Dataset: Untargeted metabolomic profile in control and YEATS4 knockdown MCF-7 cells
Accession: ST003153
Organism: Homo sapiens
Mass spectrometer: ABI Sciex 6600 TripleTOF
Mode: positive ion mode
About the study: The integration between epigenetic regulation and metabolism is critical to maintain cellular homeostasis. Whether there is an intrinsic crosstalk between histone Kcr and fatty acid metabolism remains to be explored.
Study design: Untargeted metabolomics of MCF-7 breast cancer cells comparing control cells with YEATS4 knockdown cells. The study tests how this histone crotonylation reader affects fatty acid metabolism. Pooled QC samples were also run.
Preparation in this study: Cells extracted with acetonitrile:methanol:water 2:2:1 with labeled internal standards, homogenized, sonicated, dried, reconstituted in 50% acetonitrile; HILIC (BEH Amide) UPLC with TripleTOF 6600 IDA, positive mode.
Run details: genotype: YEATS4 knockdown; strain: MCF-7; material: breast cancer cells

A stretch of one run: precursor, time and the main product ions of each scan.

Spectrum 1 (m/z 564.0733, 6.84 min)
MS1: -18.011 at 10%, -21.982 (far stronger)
97.030 <5>
112.054 <3>
119.011 <3>
133.088 <3>
136.065 <35>
158.057 <3>
178.077 <3>
198.986 <3>
200.934 <32>
216.994 <7>
232.096 <7>
250.102 <45>
254.076 <5>
296.961 <43>
314.968 <27>
346.124 <3>
348.085 <7>
411.001 <5>
428.047 <66>
450.039 <100>
524.079 <5>
546.060 <7>

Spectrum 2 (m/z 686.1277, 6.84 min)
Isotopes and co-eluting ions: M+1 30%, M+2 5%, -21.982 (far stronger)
136.065 <16>
232.094 <19>
250.104 <4>
348.088 <3>
428.055 <100>
444.111 <5>
450.039 <18>
524.082 <49>
542.090 <24>
546.060 <4>
564.071 <15>

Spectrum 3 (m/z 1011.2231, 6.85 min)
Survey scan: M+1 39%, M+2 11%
450.042 <8>
524.069 <3>
542.090 <8>
564.075 <4>
664.139 <100>

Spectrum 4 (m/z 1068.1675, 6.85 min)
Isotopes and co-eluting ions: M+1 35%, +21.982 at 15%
524.082 <4>
542.097 <12>
664.150 <100>
1068.165 <9>

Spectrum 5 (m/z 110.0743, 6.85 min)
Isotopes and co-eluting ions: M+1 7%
41.028 <12>
41.935 <12>
44.012 <12>
45.066 <12>
46.056 <12>
49.056 <12>
52.006 <12>
54.036 <27>
55.039 <12>
56.053 <54>
65.097 <12>
66.037 <27>
67.046 <12>
68.055 <12>
69.047 <12>
73.956 <12>
74.068 <12>
81.051 <40>
82.058 <67>
83.065 <88>
93.050 <100>
110.074 <27>

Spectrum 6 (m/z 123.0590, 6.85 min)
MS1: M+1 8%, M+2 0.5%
42.035 <6>
53.041 <10>
78.036 <37>
80.051 <100>
123.059 <17>

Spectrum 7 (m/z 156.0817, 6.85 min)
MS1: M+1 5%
56.050 <10>
68.052 <4>
81.046 <9>
82.055 <21>
83.063 <70>
93.048 <40>
95.061 <9>
110.076 <100>

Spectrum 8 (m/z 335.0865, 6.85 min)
81.035 <9>
83.061 <16>
93.047 <6>
98.987 <100>
109.030 <20>
110.076 <21>
123.059 <10>
127.046 <3>
136.068 <4>
173.021 <6>
261.052 <5>

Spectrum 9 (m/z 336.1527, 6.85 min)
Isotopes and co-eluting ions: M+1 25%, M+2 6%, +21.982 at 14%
84.047 <44>
87.060 <12>
98.986 <16>
126.058 <100>
133.067 <21>
138.059 <11>
144.071 <4>
168.075 <3>
186.084 <3>
204.094 <11>

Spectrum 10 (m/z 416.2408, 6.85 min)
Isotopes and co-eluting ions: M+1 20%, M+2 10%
70.065 <12>
84.048 <2>
100.076 <2>
112.089 <3>
114.106 <2>
115.090 <2>
116.072 <2>
126.063 <3>
129.106 <2>
133.067 <2>
138.054 <2>
140.088 <2>
155.090 <2>
158.098 <2>
175.128 <4>
255.161 <11>
312.171 <4>
381.212 <2>
382.187 <3>
398.232 <2>
399.211 <7>
416.246 <100>

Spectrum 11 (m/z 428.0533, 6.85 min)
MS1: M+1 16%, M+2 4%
97.031 <6>
123.056 <3>
136.067 <100>
137.072 <3>
232.098 <3>
255.150 <3>
348.085 <12>
416.246 <11>

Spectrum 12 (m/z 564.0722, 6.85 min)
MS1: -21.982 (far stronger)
136.070 <10>
200.942 <32>
216.998 <6>
232.094 <7>
235.002 <4>
250.098 <32>
296.968 <44>
314.978 <32>
331.026 <6>
411.015 <4>
428.052 <4>
450.036 <100>
546.053 <7>

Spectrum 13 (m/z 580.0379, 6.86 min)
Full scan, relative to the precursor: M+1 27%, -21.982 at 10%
43.916 <3>
113.913 <3>
136.063 <13>
147.059 <3>
178.086 <3>
184.842 <3>
200.936 <3>
232.091 <3>
232.961 <3>
247.197 <3>
250.100 <10>
312.944 <10>
314.968 <6>
351.966 <13>
386.035 <10>
408.057 <6>
447.984 <6>
450.039 <13>
466.003 <100>
484.000 <6>
562.034 <10>
564.061 <6>

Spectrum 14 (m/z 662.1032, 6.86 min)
86.097 <25>
123.057 <50>
136.065 <25>
143.096 <25>
159.076 <25>
191.069 <25>
344.132 <25>
408.960 <25>
425.054 <25>
426.046 <50>
428.052 <25>
466.012 <100>
484.016 <25>
504.006 <25>
521.068 <25>
522.060 <25>
540.063 <50>
543.246 <25>
561.997 <25>
573.732 <25>
580.338 <25>
592.409 <25>

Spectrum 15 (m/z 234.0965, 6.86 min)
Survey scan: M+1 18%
56.050 <9>
80.054 <6>
84.045 <6>
123.061 <100>

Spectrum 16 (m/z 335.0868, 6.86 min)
81.035 <9>
85.031 <4>
98.987 <100>
109.031 <22>
123.061 <10>
127.044 <4>
163.068 <5>
173.027 <11>
261.045 <7>

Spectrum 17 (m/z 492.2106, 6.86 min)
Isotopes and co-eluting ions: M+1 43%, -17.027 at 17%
46.985 <7>
57.036 <7>
69.039 <7>
73.030 <20>
81.036 <20>
85.030 <13>
91.034 <7>
97.030 <27>
98.987 <100>
109.030 <27>
115.047 <27>
118.092 <13>
127.038 <27>
133.054 <72>
145.055 <34>
163.059 <34>
173.025 <20>
211.067 <13>
231.054 <20>
241.079 <34>
259.092 <20>
295.124 <27>

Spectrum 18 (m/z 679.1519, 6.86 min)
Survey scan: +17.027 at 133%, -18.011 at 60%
40.968 <18>
73.032 <18>
115.042 <18>
123.059 <54>
133.056 <36>
136.065 <54>
145.053 <36>
163.063 <18>
171.021 <18>
204.092 <18>
235.079 <18>
243.863 <18>
250.109 <18>
263.216 <18>
288.056 <18>
295.109 <18>
348.083 <100>
415.051 <36>
428.035 <36>
500.095 <36>
539.084 <54>
540.086 <54>

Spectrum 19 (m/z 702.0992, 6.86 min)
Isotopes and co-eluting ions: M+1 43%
97.031 <7>
216.913 <5>
250.109 <15>
270.052 <7>
312.937 <9>
330.954 <19>
408.961 <5>
426.974 <7>
444.997 <5>
466.009 <100>
562.034 <27>
580.057 <85>
662.536 <5>
702.090 <5>

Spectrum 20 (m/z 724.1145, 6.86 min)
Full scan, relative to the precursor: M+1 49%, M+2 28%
61.035 <4>
122.959 <4>
136.067 <42>
144.833 <4>
147.188 <4>
163.183 <4>
179.840 <4>
190.221 <4>
232.091 <8>
247.126 <4>
249.298 <4>
250.102 <26>
308.100 <4>
341.839 <4>
450.027 <8>
466.024 <8>
488.025 <53>
562.037 <8>
580.051 <20>
584.048 <23>
602.053 <100>
724.108 <20>

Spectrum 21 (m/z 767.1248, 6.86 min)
53.072 <12>
114.124 <12>
136.067 <36>
146.013 <12>
173.134 <24>
174.136 <12>
201.133 <12>
205.052 <12>
212.800 <12>
232.089 <12>
286.144 <12>
290.137 <12>
330.075 <12>
348.085 <12>
411.827 <24>
428.047 <24>
531.032 <78>
542.090 <24>
584.038 <24>
602.070 <48>
627.081 <60>
645.075 <100>

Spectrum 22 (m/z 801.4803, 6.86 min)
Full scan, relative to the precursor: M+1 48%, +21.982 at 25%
84.091 <1>
88.881 <1>
131.822 <1>
136.070 <1>
178.811 <1>
191.814 <1>
196.179 <1>
205.048 <1>
214.200 <1>
243.113 <1>
337.310 <1>
394.181 <1>
512.020 <1>
531.035 <1>
555.347 <1>
565.070 <1>
582.405 <1>
599.012 <1>
645.083 <1>
654.418 <1>
799.026 <2>
801.483 <100>

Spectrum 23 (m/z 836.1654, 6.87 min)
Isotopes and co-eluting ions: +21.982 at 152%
136.060 <5>
232.096 <5>
428.070 <5>
524.072 <27>
542.087 <44>
664.143 <100>
801.483 <54>
822.080 <5>

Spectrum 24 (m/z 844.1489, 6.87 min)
86.101 <19>
86.874 <10>
100.906 <10>
107.998 <10>
111.952 <10>
136.070 <19>
308.107 <19>
428.064 <19>
437.454 <19>
454.061 <19>
524.069 <39>
542.103 <29>
550.080 <39>
568.097 <19>
608.082 <19>
664.146 <39>
670.351 <19>
672.146 <39>
704.073 <48>
722.086 <100>
836.162 <19>
836.492 <29>

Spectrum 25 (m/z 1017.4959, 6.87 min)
51.963 <3>
105.017 <3>
421.818 <3>
428.055 <3>
470.885 <3>
485.863 <3>
506.223 <7>
521.232 <3>
524.072 <7>
525.096 <3>
542.103 <10>
546.053 <3>
550.090 <7>
564.068 <13>
639.135 <3>
664.136 <27>
686.121 <7>
704.114 <10>
844.146 <7>
844.469 <7>
844.898 <7>
1017.494 <100>

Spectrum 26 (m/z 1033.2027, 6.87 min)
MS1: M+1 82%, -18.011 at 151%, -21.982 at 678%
112.920 <4>
128.893 <4>
176.875 <4>
197.968 <4>
204.877 <4>
346.360 <4>
348.070 <4>
349.085 <4>
358.847 <4>
394.904 <4>
440.139 <4>
444.745 <4>
450.054 <4>
542.084 <8>
546.050 <8>
564.071 <58>
664.154 <8>
686.132 <100>
861.140 <8>
893.125 <17>
911.140 <17>
1017.516 <22>

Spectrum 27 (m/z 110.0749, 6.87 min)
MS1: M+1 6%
42.038 <7>
43.044 <6>
44.919 <6>
45.998 <6>
48.902 <6>
49.060 <6>
50.027 <6>
53.955 <6>
56.051 <100>
59.079 <6>
60.920 <6>
63.888 <6>
66.038 <33>
67.045 <6>
68.887 <6>
69.050 <7>
72.027 <6>
81.047 <20>
82.059 <13>
83.064 <99>
93.047 <33>
110.074 <26>

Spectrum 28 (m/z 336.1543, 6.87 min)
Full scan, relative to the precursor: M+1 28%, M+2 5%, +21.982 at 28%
84.047 <68>
87.056 <8>
88.041 <3>
98.984 <17>
110.037 <3>
126.058 <100>
133.067 <25>
138.056 <8>
204.098 <3>

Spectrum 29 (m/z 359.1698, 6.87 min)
66.037 <15>
70.066 <100>
84.049 <31>
88.079 <15>
98.988 <23>
110.077 <8>
112.092 <15>
126.064 <23>
129.109 <15>
133.064 <23>
138.056 <15>
144.069 <15>
158.094 <15>
168.072 <15>
175.126 <15>
199.115 <87>
204.096 <15>
227.081 <15>
239.093 <15>
244.104 <39>
245.091 <15>
342.112 <15>

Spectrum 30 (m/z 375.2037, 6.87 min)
46.065 <19>
56.049 <9>
70.070 <19>
72.027 <9>
84.081 <65>
100.047 <19>
102.057 <86>
104.866 <9>
110.079 <9>
112.074 <9>
123.054 <19>
129.106 <100>
130.086 <92>
147.118 <47>
158.103 <19>
195.125 <19>
213.128 <19>
222.129 <19>
229.093 <19>
240.155 <19>
258.156 <51>
276.167 <28>

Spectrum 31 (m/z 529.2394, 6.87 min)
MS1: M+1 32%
97.031 <7>
123.061 <12>
180.093 <100>
182.067 <3>
357.073 <3>

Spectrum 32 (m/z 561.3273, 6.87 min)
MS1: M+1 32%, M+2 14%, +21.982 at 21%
64.921 <6>
84.084 <6>
97.030 <31>
126.061 <12>
127.095 <12>
136.063 <18>
155.089 <12>
176.897 <6>
180.093 <31>
195.116 <12>
213.130 <31>
227.106 <6>
230.169 <6>
250.111 <6>
251.096 <6>
252.140 <25>
276.148 <6>
299.167 <6>
310.193 <36>
349.193 <37>
407.246 <100>
543.115 <12>

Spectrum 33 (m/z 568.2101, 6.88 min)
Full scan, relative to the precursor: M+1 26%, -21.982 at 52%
123.057 <2>
130.054 <2>
177.043 <4>
179.042 <1>
184.025 <1>
193.062 <1>
211.030 <1>
213.027 <1>
226.129 <1>
231.050 <2>
232.053 <1>
235.049 <1>
293.015 <2>
306.085 <2>
310.178 <2>
421.111 <4>
438.107 <2>
439.111 <3>
475.121 <3>
550.133 <3>
561.314 <3>
568.214 <100>

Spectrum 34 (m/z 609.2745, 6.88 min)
123.061 <14>
127.044 <14>
130.058 <14>
138.061 <21>
139.058 <14>
168.070 <21>
169.082 <14>
171.086 <14>
186.083 <21>
187.081 <34>
204.092 <93>
205.097 <69>
330.150 <21>
342.159 <14>
399.181 <14>
417.187 <14>
421.108 <14>
468.224 <14>
486.226 <14>
487.113 <14>
568.214 <73>
591.175 <100>

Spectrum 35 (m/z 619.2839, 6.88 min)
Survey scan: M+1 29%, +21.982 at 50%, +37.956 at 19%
70.062 <7>
88.017 <7>
148.059 <7>
171.119 <13>
183.064 <7>
187.083 <7>
191.096 <7>
204.094 <20>
205.087 <7>
213.146 <7>
233.120 <7>
242.152 <7>
245.082 <7>
258.117 <7>
270.124 <7>
288.142 <7>
308.107 <7>
316.127 <49>
357.177 <7>
375.224 <13>
387.159 <100>
486.244 <13>

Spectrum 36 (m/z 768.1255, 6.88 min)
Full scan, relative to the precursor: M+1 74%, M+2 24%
97.032 <4>
136.065 <33>
232.100 <4>
250.111 <4>
261.136 <26>
316.122 <6>
332.157 <4>
341.107 <6>
354.079 <6>
387.162 <8>
410.047 <6>
426.069 <4>
428.067 <8>
452.057 <4>
508.024 <6>
519.027 <4>
531.029 <6>
532.030 <42>
628.056 <32>
645.061 <6>
646.075 <100>
768.115 <30>

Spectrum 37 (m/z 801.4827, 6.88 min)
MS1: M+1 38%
84.084 <1>
136.067 <1>
261.129 <1>
427.021 <1>
532.036 <1>
555.350 <1>
628.063 <1>
646.079 <3>
654.418 <1>
768.157 <1>
768.453 <1>
783.467 <1>
799.650 <1>
801.487 <100>

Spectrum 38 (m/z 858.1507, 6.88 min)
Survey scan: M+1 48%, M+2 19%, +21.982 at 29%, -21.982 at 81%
348.083 <5>
450.045 <5>
524.082 <5>
546.053 <12>
555.042 <5>
564.068 <79>
584.989 <5>
586.047 <5>
664.146 <7>
686.129 <33>
718.073 <7>
736.084 <12>
801.475 <100>

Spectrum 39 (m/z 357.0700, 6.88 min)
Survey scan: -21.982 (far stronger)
70.068 <40>
86.102 <20>
102.135 <20>
115.042 <20>
136.062 <20>
153.096 <20>
156.112 <40>
158.798 <20>
176.996 <100>
184.086 <20>
185.033 <20>
195.013 <80>
203.055 <40>
221.876 <20>
222.785 <40>
224.810 <40>
225.012 <40>
226.769 <40>
227.165 <40>
265.018 <80>
283.026 <60>
357.070 <100>

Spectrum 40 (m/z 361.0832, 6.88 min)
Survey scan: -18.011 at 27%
58.066 <20>
70.066 <10>
96.046 <10>
97.034 <15>
112.092 <10>
115.090 <10>
123.057 <49>
129.005 <10>
134.063 <15>
136.067 <100>
142.057 <5>
175.129 <15>
180.072 <15>
186.031 <10>
212.046 <10>
214.021 <15>
237.100 <10>
240.041 <10>
246.137 <10>
298.127 <10>
348.096 <10>
357.062 <10>

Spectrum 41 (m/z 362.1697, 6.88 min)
72.084 <88>
86.099 <28>
88.041 <28>
97.032 <28>
98.994 <28>
99.897 <14>
102.057 <43>
116.039 <14>
117.915 <28>
123.057 <95>
134.049 <43>
136.067 <57>
137.065 <57>
138.095 <28>
150.082 <28>
155.123 <28>
173.030 <28>
183.119 <93>
201.131 <100>
245.084 <28>
344.080 <28>
348.093 <28>

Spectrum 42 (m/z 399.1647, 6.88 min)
56.049 <31>
58.066 <15>
70.066 <31>
71.089 <31>
72.079 <15>
74.059 <15>
97.028 <61>
98.066 <15>
100.076 <61>
101.084 <31>
102.057 <46>
115.859 <15>
123.057 <61>
130.056 <15>
136.067 <100>
145.024 <15>
155.085 <15>
156.086 <31>
159.115 <15>
250.106 <77>
302.139 <31>
307.047 <31>

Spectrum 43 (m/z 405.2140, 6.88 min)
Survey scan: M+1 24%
60.047 <5>
70.066 <5>
84.083 <68>
97.032 <16>
101.110 <7>
102.057 <75>
112.042 <12>
129.104 <75>
130.089 <64>
147.117 <89>
199.081 <12>
213.091 <10>
240.144 <20>
241.090 <17>
258.153 <49>
276.169 <22>
345.194 <7>
351.183 <7>
363.196 <7>
369.193 <12>
387.192 <14>
405.214 <100>

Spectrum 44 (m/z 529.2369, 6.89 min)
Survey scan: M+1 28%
70.065 <5>
84.079 <3>
97.031 <8>
102.063 <3>
107.027 <3>
123.059 <14>
129.107 <3>
130.094 <3>
136.068 <3>
147.120 <3>
151.065 <3>
180.092 <100>
182.069 <8>
258.151 <6>
328.168 <3>
357.060 <3>
387.217 <3>
405.212 <8>
511.136 <3>

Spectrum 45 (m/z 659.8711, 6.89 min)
72.082 <50>
101.070 <25>
159.113 <25>
180.087 <100>
182.067 <25>
187.119 <25>
197.135 <25>
205.109 <25>
228.143 <50>
233.116 <25>
240.913 <25>
299.186 <50>
303.063 <25>
315.190 <25>
352.100 <25>
369.169 <25>
386.205 <50>
389.202 <50>
504.100 <50>
529.271 <50>
557.810 <50>
659.868 <75>

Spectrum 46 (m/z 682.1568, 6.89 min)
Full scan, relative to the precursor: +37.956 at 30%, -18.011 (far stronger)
79.954 <13>
97.031 <13>
123.059 <13>
136.065 <26>
180.194 <13>
187.109 <13>
200.768 <13>
206.954 <13>
210.820 <13>
223.026 <13>
232.080 <13>
250.097 <13>
253.178 <13>
293.999 <13>
314.255 <13>
348.088 <26>
428.066 <26>
512.054 <26>
513.123 <26>
530.057 <65>
551.089 <26>
665.124 <100>

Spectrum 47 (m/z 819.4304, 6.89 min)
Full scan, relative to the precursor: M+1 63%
43.980 <6>
196.827 <6>
198.813 <6>
229.067 <6>
348.064 <6>
360.998 <6>
470.793 <6>
477.501 <13>
513.308 <6>
514.959 <6>
519.324 <6>
521.498 <6>
524.078 <6>
530.083 <13>
561.280 <6>
606.288 <6>
627.714 <6>
629.366 <6>
665.135 <19>
682.253 <6>
717.993 <6>
819.434 <100>

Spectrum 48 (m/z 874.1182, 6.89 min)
110.931 <6>
133.137 <12>
232.093 <6>
328.400 <6>
362.187 <6>
450.966 <6>
454.174 <6>
472.114 <6>
484.952 <12>
502.987 <6>
536.239 <6>
562.020 <19>
565.072 <6>
580.030 <19>
636.047 <12>
638.020 <12>
702.108 <19>
734.045 <80>
752.062 <100>
819.438 <19>
871.803 <12>
874.129 <12>

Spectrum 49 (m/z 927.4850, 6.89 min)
92.903 <14>
155.886 <14>
202.154 <14>
235.053 <14>
254.159 <14>
301.122 <14>
355.140 <14>
361.150 <14>
376.169 <14>
425.283 <28>
473.230 <41>
502.968 <14>
543.245 <14>
564.087 <14>
580.067 <14>
626.338 <14>
638.034 <14>
752.069 <41>
873.938 <28>
874.499 <100>
909.075 <28>
927.472 <55>

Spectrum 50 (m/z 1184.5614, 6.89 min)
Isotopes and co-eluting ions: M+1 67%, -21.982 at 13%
47.058 <3>
104.020 <3>
245.873 <3>
280.959 <3>
309.962 <3>
328.657 <3>
339.287 <3>
346.056 <3>
454.192 <3>
473.236 <3>
530.665 <3>
567.146 <3>
613.364 <3>
648.653 <3>
664.149 <7>
670.768 <3>
680.558 <3>
696.567 <3>
708.184 <3>
927.498 <10>
1096.166 <7>
1184.569 <100>

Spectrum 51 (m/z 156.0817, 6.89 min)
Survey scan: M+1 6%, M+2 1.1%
56.052 <10>
68.052 <6>
81.046 <10>
82.055 <17>
83.064 <77>
93.047 <35>
95.063 <9>
110.076 <100>

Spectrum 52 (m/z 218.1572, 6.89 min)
44.049 <10>
46.069 <4>
56.049 <8>
67.058 <4>
81.045 <8>
82.054 <10>
83.065 <50>
84.084 <100>
85.029 <10>
93.047 <45>
95.061 <6>
98.988 <6>
110.076 <67>
129.107 <6>
130.091 <6>
145.078 <10>

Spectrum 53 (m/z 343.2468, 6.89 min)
70.066 <6>
72.082 <100>
84.080 <4>
97.031 <12>
98.034 <6>
123.062 <11>
136.068 <4>
141.109 <4>
175.127 <6>
240.237 <4>
245.097 <6>
246.161 <4>
255.154 <4>
260.965 <4>

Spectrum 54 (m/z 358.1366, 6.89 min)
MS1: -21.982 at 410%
46.065 <8>
56.041 <8>
60.060 <8>
70.062 <8>
72.078 <8>
123.054 <100>
126.058 <8>
127.044 <8>
143.034 <67>
146.111 <8>
155.046 <8>
157.094 <8>
165.075 <8>
173.136 <8>
177.074 <8>
194.100 <8>
209.060 <8>
213.101 <8>
238.090 <23>
243.108 <39>
313.110 <31>
341.107 <39>

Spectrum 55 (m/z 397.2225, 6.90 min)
70.065 <3>
72.048 <5>
100.079 <100>
123.062 <3>
136.063 <12>
195.113 <3>
203.117 <3>
250.104 <5>
300.161 <5>

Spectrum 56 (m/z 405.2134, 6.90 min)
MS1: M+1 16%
60.044 <11>
70.066 <5>
84.083 <52>
97.029 <5>
101.111 <4>
102.057 <82>
112.041 <18>
126.094 <4>
129.107 <74>
130.091 <58>
147.117 <100>
199.077 <8>
213.097 <5>
222.135 <4>
240.142 <28>
241.094 <15>
258.156 <53>
276.162 <25>
327.176 <4>
369.193 <5>
387.200 <20>
405.214 <94>

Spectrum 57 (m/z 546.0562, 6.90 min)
56.044 <20>
72.082 <40>
84.085 <40>
102.057 <40>
123.060 <40>
129.107 <60>
130.086 <40>
147.117 <60>
168.068 <40>
204.091 <100>
222.104 <60>
258.156 <100>
264.115 <60>
276.167 <60>
296.961 <40>
369.193 <40>
384.175 <40>
391.154 <40>
405.214 <100>
450.024 <80>
501.894 <40>
528.208 <40>

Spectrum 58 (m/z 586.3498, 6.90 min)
72.083 <5>
80.069 <2>
86.099 <2>
123.037 <2>
129.104 <2>
144.824 <2>
184.041 <2>
204.105 <2>
226.175 <2>
227.168 <2>
285.179 <4>
296.961 <2>
298.144 <2>
302.193 <2>
336.969 <2>
346.137 <2>
369.088 <2>
387.164 <5>
450.027 <4>
472.304 <4>
568.023 <4>
586.356 <100>

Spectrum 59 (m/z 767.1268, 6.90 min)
52.028 <9>
86.105 <18>
130.051 <9>
136.070 <9>
173.128 <9>
174.994 <9>
183.928 <9>
194.819 <9>
232.102 <9>
250.064 <9>
278.306 <9>
306.799 <9>
318.161 <9>
356.409 <9>
415.225 <18>
428.029 <9>
531.038 <36>
533.615 <18>
586.346 <59>
627.048 <36>
645.082 <100>
767.125 <36>

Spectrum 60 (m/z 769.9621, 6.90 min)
51.908 <2>
97.028 <5>
187.071 <2>
214.136 <2>
245.769 <2>
261.129 <2>
263.136 <7>
311.742 <2>
428.040 <5>
531.031 <5>
534.028 <9>
561.057 <5>
561.567 <5>
630.054 <7>
645.082 <5>
647.064 <5>
648.069 <9>
683.921 <5>
755.129 <5>
767.129 <5>
767.397 <5>
769.961 <100>

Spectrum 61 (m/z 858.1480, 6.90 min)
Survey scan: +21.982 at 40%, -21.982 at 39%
86.093 <4>
101.070 <4>
125.886 <4>
136.067 <4>
232.095 <4>
233.796 <4>
250.113 <4>
257.289 <4>
314.978 <4>
348.088 <7>
384.456 <4>
428.014 <4>
437.239 <4>
450.035 <11>
546.082 <14>
564.074 <100>
664.128 <7>
686.120 <51>
718.076 <14>
736.099 <18>
769.953 <44>
770.456 <14>

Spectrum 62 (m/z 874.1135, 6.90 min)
97.852 <6>
135.960 <11>
174.912 <6>
198.897 <6>
232.093 <11>
238.220 <6>
244.183 <6>
260.741 <6>
420.217 <11>
546.069 <17>
562.020 <17>
564.081 <23>
580.053 <11>
638.034 <11>
686.106 <17>
702.104 <11>
734.060 <38>
736.053 <11>
752.058 <100>
797.274 <11>
856.468 <11>
858.176 <11>

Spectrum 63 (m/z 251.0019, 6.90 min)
59.050 <6>
60.974 <6>
70.068 <11>
78.991 <6>
84.048 <17>
98.066 <6>
100.026 <6>
102.057 <6>
114.058 <6>
123.051 <6>
124.082 <11>
128.081 <11>
130.056 <17>
136.062 <6>
140.946 <11>
142.054 <6>
144.053 <6>
144.863 <6>
158.959 <100>
176.966 <17>
196.977 <43>
223.989 <92>
